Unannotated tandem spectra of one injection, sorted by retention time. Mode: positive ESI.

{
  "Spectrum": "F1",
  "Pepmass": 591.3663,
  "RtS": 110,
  "ms2": [[109.061,51],[189.149,49],[249.158,999],[250.159,140],[360.104,47],[365.137,217],[558.534,61],[568.274,45],[578.007,52],[586.022,54]]
}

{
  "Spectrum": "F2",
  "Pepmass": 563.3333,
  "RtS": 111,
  "ms2": [[148.893,41],[170.088,39],[241.134,42],[249.157,999],[250.159,125],[337.104,131],[338.912,45],[341.134,44],[365.136,81],[461.033,41]]
}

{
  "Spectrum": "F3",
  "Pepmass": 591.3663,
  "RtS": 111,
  "ms2": [[126.054,77],[249.156,999],[250.159,259],[365.135,253],[366.136,219],[454.503,86],[505.466,89],[549.050,83],[584.286,89],[589.194,77]]
}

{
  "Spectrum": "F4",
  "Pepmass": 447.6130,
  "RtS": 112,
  "ms2": [[110.070,685],[114.099,348],[116.034,534],[129.102,883],[159.111,592],[217.093,488],[237.136,395],[249.159,999],[308.170,383],[441.894,964]]
}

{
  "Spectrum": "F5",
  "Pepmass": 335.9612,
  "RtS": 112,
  "ms2": [[105.034,244],[110.071,443],[129.102,284],[149.059,238],[253.096,290],[270.145,556],[281.127,250],[327.170,267],[331.672,999],[331.923,272]]
}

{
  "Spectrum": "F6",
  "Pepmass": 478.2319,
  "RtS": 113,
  "ms2": [[113.068,126],[115.085,146],[116.070,82],[147.043,85],[152.038,88],[159.077,374],[176.103,999],[177.105,194],[303.083,173],[411.708,92]]
}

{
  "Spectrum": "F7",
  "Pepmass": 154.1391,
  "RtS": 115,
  "ms2": [[98.058,999],[109.094,406],[122.023,952],[123.028,390],[137.024,624],[138.024,437],[140.037,530],[141.035,359],[149.031,374],[152.107,500]]
}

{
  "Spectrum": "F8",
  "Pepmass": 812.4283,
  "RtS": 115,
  "ms2": [[110.071,999],[167.096,252],[194.095,320],[221.108,349],[239.111,601],[249.095,310],[334.178,262],[378.139,417],[462.241,359],[735.596,252]]
}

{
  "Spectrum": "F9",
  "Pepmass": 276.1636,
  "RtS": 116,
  "ms2": [[130.063,92],[142.064,95],[146.059,231],[159.091,92],[167.063,92],[188.071,999],[189.074,121],[205.096,723],[206.095,136],[231.063,92]]
}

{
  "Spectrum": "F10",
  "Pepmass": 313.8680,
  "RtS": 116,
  "ms2": [[105.034,177],[110.071,58],[118.088,78],[129.066,65],[129.102,74],[149.059,999],[150.065,99],[183.097,65],[253.093,57],[294.830,69]]
}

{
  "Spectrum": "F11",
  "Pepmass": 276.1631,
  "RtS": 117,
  "ms2": [[101.069,126],[111.080,533],[129.064,343],[130.050,483],[147.076,750],[205.097,129],[239.139,132],[240.124,164],[257.149,999],[258.150,235]]
}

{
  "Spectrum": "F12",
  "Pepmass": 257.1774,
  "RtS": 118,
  "ms2": [[101.072,164],[111.080,771],[112.083,97],[128.106,464],[129.066,518],[130.049,706],[147.076,999],[148.080,114],[194.112,94],[240.129,99]]
}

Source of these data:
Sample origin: Homo sapiens
Instrument: maXis
Material: skin swab
Title: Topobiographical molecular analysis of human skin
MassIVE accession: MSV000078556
